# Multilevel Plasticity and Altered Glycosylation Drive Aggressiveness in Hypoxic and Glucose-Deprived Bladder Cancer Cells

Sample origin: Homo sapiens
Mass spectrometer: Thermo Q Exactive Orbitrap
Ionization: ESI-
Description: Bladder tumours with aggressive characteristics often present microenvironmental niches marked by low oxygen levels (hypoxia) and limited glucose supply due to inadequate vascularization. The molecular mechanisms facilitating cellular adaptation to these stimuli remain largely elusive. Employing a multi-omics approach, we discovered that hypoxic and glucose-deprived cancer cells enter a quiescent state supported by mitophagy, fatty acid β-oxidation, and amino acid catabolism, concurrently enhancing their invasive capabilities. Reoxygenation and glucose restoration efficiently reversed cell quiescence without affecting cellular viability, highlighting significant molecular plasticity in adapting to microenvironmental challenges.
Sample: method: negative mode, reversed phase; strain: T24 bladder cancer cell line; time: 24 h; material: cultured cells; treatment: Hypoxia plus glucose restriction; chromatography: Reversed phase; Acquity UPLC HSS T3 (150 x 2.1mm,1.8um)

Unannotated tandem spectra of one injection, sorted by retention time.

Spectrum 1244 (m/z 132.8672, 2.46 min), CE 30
```
61.987 (27)
89.831 (21)
98.710 (20)
99.021 (23)
105.482 (23)
132.867 (999)
```

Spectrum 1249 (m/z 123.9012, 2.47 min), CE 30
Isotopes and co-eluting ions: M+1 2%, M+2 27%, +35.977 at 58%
```
86.004 (83)
87.924 (999)
105.935 (122)
123.901 (128)
```

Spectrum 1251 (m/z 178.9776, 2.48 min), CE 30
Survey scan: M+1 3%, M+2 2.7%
```
90.997 (656)
104.927 (49)
134.987 (999)
150.954 (12)
164.977 (15)
178.978 (96)
```

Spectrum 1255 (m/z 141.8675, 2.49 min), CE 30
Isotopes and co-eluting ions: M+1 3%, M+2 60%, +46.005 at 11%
```
58.798 (51)
73.416 (46)
95.227 (51)
116.878 (47)
123.901 (388)
141.868 (999)
```

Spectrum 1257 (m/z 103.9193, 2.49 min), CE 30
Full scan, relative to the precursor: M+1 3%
```
60.923 (24)
67.038 (31)
87.924 (46)
103.919 (999)
```

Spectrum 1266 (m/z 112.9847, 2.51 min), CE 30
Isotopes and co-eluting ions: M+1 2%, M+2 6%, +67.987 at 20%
```
68.995 (999)
112.985 (28)
```

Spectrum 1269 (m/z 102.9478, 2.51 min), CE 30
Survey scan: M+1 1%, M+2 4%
```
57.033 (220)
87.924 (999)
88.026 (139)
```

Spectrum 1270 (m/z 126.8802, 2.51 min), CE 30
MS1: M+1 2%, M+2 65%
```
50.021 (42)
50.846 (44)
84.150 (54)
94.472 (63)
126.880 (999)
```

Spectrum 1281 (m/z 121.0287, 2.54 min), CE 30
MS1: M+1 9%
```
78.894 (20)
91.900 (25)
93.033 (99)
107.111 (22)
108.021 (35)
115.999 (23)
121.029 (999)
```

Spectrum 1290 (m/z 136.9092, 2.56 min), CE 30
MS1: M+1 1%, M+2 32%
```
70.045 (24)
87.924 (41)
92.919 (999)
93.034 (228)
108.021 (38)
```

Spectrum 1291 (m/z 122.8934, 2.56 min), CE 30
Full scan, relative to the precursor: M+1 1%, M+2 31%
```
53.073 (75)
78.997 (704)
94.992 (171)
111.898 (96)
113.908 (94)
122.894 (999)
```

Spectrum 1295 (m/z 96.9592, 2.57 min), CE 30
```
78.958 (98)
79.956 (49)
96.959 (999)
```

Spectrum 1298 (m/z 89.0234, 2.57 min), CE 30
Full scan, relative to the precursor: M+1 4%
```
55.564 (12)
55.729 (12)
56.004 (11)
64.413 (13)
71.013 (18)
78.455 (13)
80.823 (13)
81.642 (13)
89.023 (999)
```

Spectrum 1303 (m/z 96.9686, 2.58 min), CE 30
```
78.958 (999)
79.956 (588)
```

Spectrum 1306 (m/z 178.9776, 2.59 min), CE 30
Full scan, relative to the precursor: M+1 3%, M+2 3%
```
90.997 (685)
104.927 (48)
134.987 (999)
178.978 (100)
```

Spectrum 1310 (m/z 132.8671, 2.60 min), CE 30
```
53.564 (16)
56.235 (16)
63.664 (17)
74.606 (16)
76.236 (17)
92.629 (24)
115.003 (22)
116.409 (28)
119.574 (21)
132.867 (999)
```

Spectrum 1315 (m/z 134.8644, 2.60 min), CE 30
```
69.022 (16)
74.961 (19)
90.924 (37)
90.997 (107)
134.865 (999)
```

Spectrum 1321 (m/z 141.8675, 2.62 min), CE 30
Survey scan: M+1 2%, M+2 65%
```
50.921 (38)
71.071 (43)
123.901 (283)
141.867 (999)
```

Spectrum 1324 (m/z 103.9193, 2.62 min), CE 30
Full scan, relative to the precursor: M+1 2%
```
50.227 (24)
51.356 (23)
57.169 (28)
67.189 (25)
72.066 (23)
77.405 (22)
87.924 (61)
91.412 (22)
103.919 (999)
```

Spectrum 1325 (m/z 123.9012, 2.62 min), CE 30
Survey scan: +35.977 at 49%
```
72.060 (153)
78.997 (303)
80.993 (175)
87.924 (999)
98.109 (153)
116.005 (152)
123.901 (256)
```

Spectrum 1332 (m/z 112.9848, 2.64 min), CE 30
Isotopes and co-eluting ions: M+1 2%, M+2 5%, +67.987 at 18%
```
61.987 (11)
68.995 (999)
112.985 (24)
```

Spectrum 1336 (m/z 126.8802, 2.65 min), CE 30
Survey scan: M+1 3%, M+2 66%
```
54.044 (60)
66.564 (72)
73.342 (68)
92.629 (73)
98.726 (79)
121.441 (84)
126.881 (999)
```

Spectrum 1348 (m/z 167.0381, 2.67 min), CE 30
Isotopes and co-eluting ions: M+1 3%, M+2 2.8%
```
57.955 (20)
61.987 (423)
62.045 (19)
96.959 (999)
110.934 (38)
120.898 (171)
138.928 (305)
164.978 (40)
167.038 (579)
```

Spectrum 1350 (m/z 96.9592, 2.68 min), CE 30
```
78.958 (111)
79.956 (53)
96.959 (999)
```

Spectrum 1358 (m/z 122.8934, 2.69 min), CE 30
```
52.894 (63)
62.044 (63)
70.025 (84)
78.997 (507)
87.924 (177)
105.935 (125)
122.893 (999)
```

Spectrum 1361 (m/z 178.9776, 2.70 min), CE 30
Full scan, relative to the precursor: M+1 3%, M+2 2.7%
```
90.997 (703)
104.927 (37)
134.987 (999)
164.973 (14)
178.978 (122)
```

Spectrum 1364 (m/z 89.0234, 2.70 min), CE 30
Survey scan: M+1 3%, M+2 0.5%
```
55.917 (13)
71.013 (31)
84.114 (18)
84.972 (15)
87.008 (35)
89.023 (999)
```

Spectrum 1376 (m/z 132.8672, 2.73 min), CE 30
```
59.946 (17)
69.012 (20)
69.950 (19)
92.985 (21)
132.867 (999)
```

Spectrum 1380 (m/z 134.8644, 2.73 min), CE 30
```
90.924 (39)
90.997 (135)
93.034 (24)
134.865 (999)
```

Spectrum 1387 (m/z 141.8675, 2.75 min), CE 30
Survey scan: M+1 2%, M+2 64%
```
53.851 (31)
54.319 (40)
57.730 (37)
92.629 (55)
123.901 (269)
141.868 (999)
```

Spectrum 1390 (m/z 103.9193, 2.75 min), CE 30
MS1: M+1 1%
```
53.106 (27)
62.307 (24)
63.741 (21)
69.877 (24)
87.924 (60)
89.713 (27)
103.919 (999)
```

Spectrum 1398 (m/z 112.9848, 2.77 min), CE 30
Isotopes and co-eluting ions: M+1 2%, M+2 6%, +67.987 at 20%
```
68.995 (999)
112.985 (30)
```

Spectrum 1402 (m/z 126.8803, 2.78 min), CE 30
```
53.150 (45)
59.826 (53)
80.418 (47)
85.867 (56)
87.471 (52)
88.343 (52)
126.880 (999)
```

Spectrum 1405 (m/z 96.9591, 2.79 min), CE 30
```
78.958 (95)
79.956 (55)
96.959 (999)
```

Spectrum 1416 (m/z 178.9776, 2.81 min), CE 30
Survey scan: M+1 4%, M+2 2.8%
```
61.987 (13)
90.997 (696)
104.927 (39)
134.987 (999)
135.991 (11)
150.954 (20)
164.975 (16)
178.977 (123)
```

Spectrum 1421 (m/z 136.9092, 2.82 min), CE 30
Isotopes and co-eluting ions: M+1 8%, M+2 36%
```
92.919 (999)
93.033 (178)
93.076 (24)
```

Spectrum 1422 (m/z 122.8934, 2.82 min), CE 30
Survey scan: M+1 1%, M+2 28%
```
78.997 (999)
87.924 (166)
94.992 (243)
95.013 (165)
122.894 (919)
```

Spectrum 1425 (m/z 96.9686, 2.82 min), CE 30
```
78.958 (999)
79.956 (609)
```

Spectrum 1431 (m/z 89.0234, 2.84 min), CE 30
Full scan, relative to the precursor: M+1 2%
```
58.956 (18)
68.024 (17)
71.013 (29)
89.023 (999)
```

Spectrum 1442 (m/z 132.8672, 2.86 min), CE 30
```
77.009 (17)
96.969 (19)
97.058 (20)
102.852 (20)
116.856 (20)
132.867 (999)
```

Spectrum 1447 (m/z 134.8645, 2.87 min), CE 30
```
90.924 (30)
90.997 (206)
91.922 (22)
93.034 (26)
134.865 (999)
```

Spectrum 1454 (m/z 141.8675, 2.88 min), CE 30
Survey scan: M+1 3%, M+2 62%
```
50.186 (46)
52.291 (38)
52.493 (40)
52.683 (43)
53.117 (36)
59.467 (60)
60.401 (50)
68.800 (45)
92.628 (103)
112.789 (50)
123.901 (345)
141.868 (999)
```

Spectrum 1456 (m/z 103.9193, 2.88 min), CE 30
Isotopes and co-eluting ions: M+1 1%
```
74.024 (28)
75.064 (26)
87.924 (48)
103.919 (999)
```

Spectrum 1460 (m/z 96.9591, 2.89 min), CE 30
```
78.958 (100)
79.956 (55)
96.959 (999)
```

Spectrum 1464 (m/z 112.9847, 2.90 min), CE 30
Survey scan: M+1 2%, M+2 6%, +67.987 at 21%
```
68.995 (999)
112.984 (23)
```

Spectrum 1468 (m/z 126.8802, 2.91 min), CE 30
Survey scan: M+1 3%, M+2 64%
```
63.741 (57)
76.772 (56)
78.474 (53)
96.520 (60)
98.423 (77)
112.393 (67)
126.880 (999)
```

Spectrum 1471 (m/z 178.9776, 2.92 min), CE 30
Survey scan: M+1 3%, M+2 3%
```
61.987 (11)
90.997 (714)
104.927 (55)
134.987 (999)
135.991 (12)
164.976 (15)
178.977 (108)
```

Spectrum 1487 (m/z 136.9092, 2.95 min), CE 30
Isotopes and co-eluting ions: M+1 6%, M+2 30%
```
87.924 (62)
92.919 (999)
93.033 (225)
108.021 (48)
```

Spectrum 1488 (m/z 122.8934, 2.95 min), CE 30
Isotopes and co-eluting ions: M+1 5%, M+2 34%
```
59.901 (100)
78.997 (958)
87.925 (167)
94.992 (257)
95.013 (163)
105.935 (125)
122.893 (999)
```

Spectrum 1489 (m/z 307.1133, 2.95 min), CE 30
```
98.024 (67)
101.951 (298)
102.923 (58)
102.948 (73)
103.919 (52)
145.941 (281)
156.108 (58)
160.842 (112)
160.977 (55)
164.947 (73)
214.927 (999)
216.943 (67)
229.136 (82)
260.934 (287)
```

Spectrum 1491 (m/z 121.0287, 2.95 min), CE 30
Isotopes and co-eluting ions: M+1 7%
```
58.859 (32)
59.292 (24)
83.194 (27)
93.033 (43)
97.563 (32)
121.029 (999)
```

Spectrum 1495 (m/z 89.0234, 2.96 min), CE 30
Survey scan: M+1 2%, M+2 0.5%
```
50.070 (15)
71.013 (26)
74.897 (19)
74.934 (18)
77.888 (19)
84.073 (19)
87.008 (19)
89.023 (999)
```

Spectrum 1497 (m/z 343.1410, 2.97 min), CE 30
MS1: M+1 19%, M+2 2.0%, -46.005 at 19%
```
61.987 (541)
71.013 (121)
73.028 (149)
101.023 (240)
103.920 (167)
104.927 (496)
105.873 (128)
152.894 (379)
163.062 (215)
164.889 (140)
164.943 (267)
270.103 (121)
297.135 (999)
```

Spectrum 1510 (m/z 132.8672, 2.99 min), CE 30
```
61.987 (17)
71.012 (17)
115.003 (20)
132.867 (999)
```

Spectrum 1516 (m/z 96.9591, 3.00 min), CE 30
```
78.958 (100)
79.956 (59)
96.959 (999)
```

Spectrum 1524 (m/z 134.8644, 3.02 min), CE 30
```
63.037 (16)
64.085 (18)
74.075 (18)
90.924 (26)
90.997 (137)
134.865 (999)
```

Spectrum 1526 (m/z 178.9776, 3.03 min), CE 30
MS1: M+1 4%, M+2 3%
```
90.997 (689)
104.927 (59)
134.987 (999)
178.978 (95)
```

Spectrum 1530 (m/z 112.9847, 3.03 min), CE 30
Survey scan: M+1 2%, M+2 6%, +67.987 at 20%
```
61.987 (12)
68.995 (999)
112.985 (29)
```

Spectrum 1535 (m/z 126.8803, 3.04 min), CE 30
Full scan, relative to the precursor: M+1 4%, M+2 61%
```
66.065 (45)
69.052 (49)
78.897 (51)
109.085 (72)
120.888 (60)
126.880 (999)
```

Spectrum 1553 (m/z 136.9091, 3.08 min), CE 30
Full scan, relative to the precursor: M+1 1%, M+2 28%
```
87.924 (58)
92.919 (999)
93.034 (242)
108.021 (60)
```

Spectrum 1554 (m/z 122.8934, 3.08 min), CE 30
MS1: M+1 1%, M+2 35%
```
78.997 (791)
87.924 (144)
94.992 (262)
103.007 (118)
122.894 (999)
```

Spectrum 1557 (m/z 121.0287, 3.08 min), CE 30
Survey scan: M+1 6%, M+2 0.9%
```
52.200 (33)
54.698 (28)
55.551 (33)
63.442 (31)
90.838 (32)
93.034 (75)
121.029 (999)
```

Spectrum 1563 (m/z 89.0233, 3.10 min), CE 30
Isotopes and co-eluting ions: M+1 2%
```
52.695 (16)
57.834 (17)
59.246 (14)
67.837 (15)
87.008 (30)
89.023 (999)
```
